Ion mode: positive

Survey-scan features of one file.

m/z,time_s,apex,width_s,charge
115.972,5,9.1e0,5,-
262.862,6,7.1e0,5,-
155.000,8,1.1e1,4,-
145.928,9,2.4e1,6,-
157.045,9,6.1e0,4,-
262.856,9,6.1e0,4,-
155.004,10,1.7e1,7,-
258.892,10,1.0e1,6,-
128.950,11,2.9e1,7,-
263.870,11,8.1e0,5,-
107.955,11,8.1e0,9,-
117.936,11,2.3e1,6,-
258.881,12,1.1e1,6,-
195.912,13,6.1e0,5,-
155.010,14,2.3e1,4,-
142.962,15,1.3e1,11,-
158.002,15,1.3e1,5,-
159.960,15,6.1e0,5,-
118.947,16,1.3e1,12,-
107.952,16,8.1e0,7,-
115.968,17,9.1e0,4,-
111.025,17,8.1e0,3,-
159.966,18,7.1e0,5,-
145.927,18,2.1e1,6,-
111.971,19,6.1e0,9,-
100.932,19,6.1e0,6,-
145.935,19,2.6e1,6,-
102.091,20,2.0e1,13,-
143.962,20,2.0e1,11,-
142.966,20,1.8e1,2,-
159.970,20,1.3e1,2,-
118.946,21,1.8e1,9,-
107.952,21,1.1e1,6,-
117.939,22,2.2e1,8,-
184.991,24,7.1e0,5,-
128.953,24,3.5e1,14,-
142.963,24,1.4e1,4,-
143.960,25,2.6e1,5,-
163.943,25,9.1e0,5,-
195.914,26,6.1e0,4,-
117.935,26,2.9e1,2,-
111.027,26,7.1e0,2,-
106.991,26,6.1e0,4,-
143.957,27,2.1e1,3,-
139.970,28,1.4e1,5,-
186.964,29,2.2e1,6,-
135.943,29,1.4e1,6,-
143.960,30,2.0e1,4,-
139.966,30,1.6e1,4,-
112.960,30,7.8e0,7,-
149.032,30,6.1e0,3,-
241.888,31,1.0e1,5,-
107.954,31,1.0e1,10,-
139.021,31,7.1e0,4,-
159.961,31,7.1e0,7,-
158.003,32,9.5e0,5,-
111.028,32,8.1e0,4,-
102.089,33,2.1e1,5,-
145.931,35,2.1e1,5,-
112.959,35,1.4e1,2,-
115.972,36,6.1e0,6,-
149.954,36,7.1e0,5,-
146.945,37,9.1e0,5,-
186.957,38,2.8e1,4,-
118.944,38,1.3e1,6,-
102.093,39,2.7e1,6,-
115.967,40,8.4e0,3,-
146.170,41,3.0e1,4,-
385.914,42,5.3e1,3,-
524.904,42,4.6e1,3,-
145.943,42,1.8e1,3,-
411.925,43,4.7e1,3,-
300.906,43,4.0e1,4,-
496.911,43,3.1e1,3,-
105.006,43,2.9e1,4,-
131.041,43,2.7e1,3,-
327.897,43,2.6e1,2,-
116.988,43,2.5e1,4,-
417.871,43,2.1e1,4,-
156.019,43,1.5e1,4,-
110.267,43,1.4e1,3,-
470.916,43,1.3e1,3,-
151.949,43,1.1e1,4,-
454.910,43,8.9e0,4,-
827.826,43,7.1e0,3,-
643.868,43,4.5e1,4,-
215.915,43,4.5e1,4,-
123.042,43,3.5e1,4,-
244.872,43,3.4e1,4,-
185.968,43,2.2e1,5,-
113.015,43,1.1e1,4,-
170.066,44,4.7e1,3,-
152.040,44,2.8e1,3,-
245.868,44,1.8e1,3,-
328.897,44,1.4e1,4,-
1243.440,46,3.5e1,3,-
1125.474,47,5.0e1,2,-
846.641,47,4.9e1,4,-
1199.452,47,4.6e1,2,-
1268.423,47,4.2e1,3,-
1202.454,47,4.9e1,3,-
210.886,47,4.8e1,3,-
955.552,47,4.8e1,3,-
1004.536,47,4.3e1,3,-
989.543,47,4.2e1,4,-
1377.363,47,4.1e1,2,-
1283.415,47,3.4e1,3,-
1285.407,48,4.9e1,3,1
336.953,50,4.3e1,3,-
120.067,51,4.4e1,3,-
131.054,51,4.3e1,4,-
177.064,52,3.8e1,4,-
130.970,53,1.6e1,4,-
202.953,53,1.4e1,4,-
102.094,53,1.2e1,3,-
114.976,54,9.1e0,5,-
249.037,54,3.6e1,4,-
1210.380,56,3.1e1,2,-
1477.448,56,2.5e1,2,-
1580.047,56,1.9e1,3,-
883.764,57,4.9e1,4,-
360.156,57,3.6e1,5,-
115.040,57,3.4e1,3,-
561.224,57,2.2e1,3,-
120.071,57,1.3e1,4,-
152.057,57,4.5e1,2,-
432.176,57,3.7e1,3,-
1750.554,57,3.4e1,4,-
136.064,57,2.3e1,3,-
542.140,58,5.1e1,3,-
475.182,58,3.7e1,4,-
133.061,58,2.9e1,7,-
370.080,58,2.7e1,3,-
775.135,58,4.3e1,2,-
414.048,58,4.2e1,5,-
247.045,59,4.8e1,5,-
306.008,59,2.9e1,2,-
553.056,59,2.8e1,5,-
264.018,59,2.8e1,4,-
456.068,59,1.7e1,5,-
776.120,59,3.6e1,5,-
530.066,59,2.4e1,4,-
494.025,59,1.8e1,4,-
210.947,59,1.8e1,3,-
494.012,60,1.9e1,6,-
591.016,60,1.5e1,4,-
874.097,60,2.3e1,4,-
455.007,60,1.9e1,3,-
460.202,61,4.9e1,4,-
495.017,61,4.0e1,4,-
397.044,61,3.0e1,3,-
306.004,62,2.7e1,3,-
113.970,64,1.3e1,7,-
337.086,64,7.1e0,4,-
205.955,65,2.9e1,8,-
105.113,65,8.1e0,5,-
116.034,65,6.3e0,3,-
133.065,65,2.3e1,6,-
543.138,65,1.7e1,3,-
319.965,65,8.1e0,5,-
326.971,65,6.1e0,7,-
277.036,66,5.0e1,4,-
322.971,66,4.9e1,6,-
321.968,66,4.7e1,8,-
127.044,66,2.9e1,8,-
134.047,66,1.8e1,3,-
102.091,66,1.4e1,6,-
177.958,66,9.8e0,5,-
189.041,66,2.4e1,3,-
157.017,67,3.0e1,6,-
334.983,67,1.5e1,6,-
101.022,67,9.3e0,6,-
393.996,67,2.2e1,6,-
139.038,68,3.0e1,4,-
157.012,68,2.4e1,7,-
394.989,68,1.2e1,8,-
397.048,70,1.4e1,5,-
281.048,70,9.1e0,5,-
276.121,71,5.0e1,4,-
476.155,71,6.1e0,4,-
106.050,71,6.1e0,5,-
382.086,72,3.2e1,3,-
185.952,72,8.3e0,5,-
113.964,73,2.9e1,9,-
134.043,73,8.1e0,3,-
130.966,73,1.8e1,6,-
102.093,73,1.7e1,12,-
113.968,74,2.9e1,5,-
127.041,75,2.5e1,3,-
396.037,75,3.8e1,11,-
136.060,75,1.3e1,4,-
152.059,76,3.8e1,3,-
365.109,76,2.5e1,6,-
217.954,76,1.0e1,3,-
247.047,77,1.4e1,4,-
397.043,77,1.3e1,4,-
109.029,78,8.1e0,3,-
308.095,78,3.3e1,2,-
133.055,78,1.0e1,4,-
276.128,78,8.1e0,3,-
